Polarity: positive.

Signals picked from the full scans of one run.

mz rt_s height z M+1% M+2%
153.126 23 8.1e0 - - -
410.782 24 1.4e1 - - -
345.813 24 7.1e0 - - -
431.808 24 6.1e0 - - -
102.966 26 1.5e1 - - -
387.841 26 8.1e0 - - -
104.950 26 7.1e0 - - -
101.007 26 6.1e0 - - -
221.087 27 1.1e1 - - -
146.954 28 2.2e1 - - -
380.837 28 1.9e1 - - -
299.087 28 9.1e0 - - -
128.026 28 8.1e0 - - -
288.845 28 7.1e0 - - -
183.954 28 6.4e0 - - -
138.978 29 2.3e1 - - -
381.838 30 1.9e1 - - -
116.954 30 1.4e1 - - -
187.980 30 1.4e1 - - -
158.005 30 1.0e1 - - -
149.956 30 7.1e0 - - -
382.830 31 1.5e1 - - -
297.858 31 9.1e0 - - -
114.072 31 6.1e0 - - -
100.962 32 1.6e1 - - -
302.862 32 1.5e1 - - -
153.959 32 7.1e0 - - -
267.901 33 1.5e1 - - -
117.981 33 9.0e0 - - -
110.973 34 1.3e1 - - -
386.833 34 1.2e1 - - -
201.000 34 5.5e0 - - -
103.963 35 1.7e1 - - -
293.879 35 1.3e1 - - -
306.887 35 1.0e1 - - -
299.865 35 9.1e0 - - -
625.137 35 3.0e0 - - -
113.963 36 2.3e1 - - -
156.968 36 1.6e1 - - -
489.742 36 1.5e1 - - -
179.992 36 5.1e0 - - -
152.465 36 5.1e0 - - -
159.964 37 1.3e1 - - -
248.864 37 5.1e0 - - -
347.803 37 5.1e0 - - -
221.083 38 1.0e1 - - -
133.977 38 1.0e1 - - -
105.962 39 9.1e0 - - -
113.001 53 2.5e1 - - -
143.032 57 1.7e1 - - -
115.038 58 2.7e1 - - -
466.028 58 2.3e1 - - -
128.034 59 2.1e1 - - -
298.087 59 1.5e1 - - -
239.985 61 2.2e1 - - -
105.000 61 2.1e1 - - -
652.927 62 2.7e1 - - -
364.967 62 2.7e1 - - -
319.966 62 2.6e1 - - -
588.863 62 2.3e1 - - -
131.498 62 1.5e1 - - -
297.934 62 1.3e1 - - -
277.028 63 2.4e1 - - -
432.874 64 2.2e1 - - -
646.926 64 2.1e1 - - -
587.867 64 1.8e1 - - -
191.988 64 1.5e1 - - -
123.008 64 1.4e1 - - -
504.820 64 8.1e0 - - -
247.958 65 1.3e1 - - -
304.945 65 1.2e1 - - -
113.964 65 1.1e1 - - -
564.885 66 2.4e1 - - -
320.975 66 1.9e1 - - -
135.030 66 1.8e1 - - -
394.928 67 2.6e1 - - -
714.752 67 1.3e1 - - -
302.928 67 1.1e1 - - -
589.857 67 9.1e0 - - -
281.049 68 2.5e1 - - -
189.036 68 2.3e1 - - -
135.026 68 1.5e1 - - -
540.894 68 1.5e1 - - -
414.997 68 1.5e1 - - -
713.745 68 1.4e1 - - -
203.002 68 1.3e1 - - -
647.920 69 2.2e1 - - -
215.951 69 1.7e1 - - -
117.001 69 1.1e1 - - -
107.996 69 9.1e0 - - -
364.962 70 2.5e1 - - -
709.747 70 1.6e1 - - -
398.008 70 1.1e1 - - -
167.971 70 8.1e0 - - -
171.969 71 2.1e1 - - -
218.981 71 1.9e1 - - -
113.960 72 1.6e1 - - -
281.052 74 2.4e1 - - -
110.008 74 2.0e1 - - -
142.966 74 2.0e1 - - -
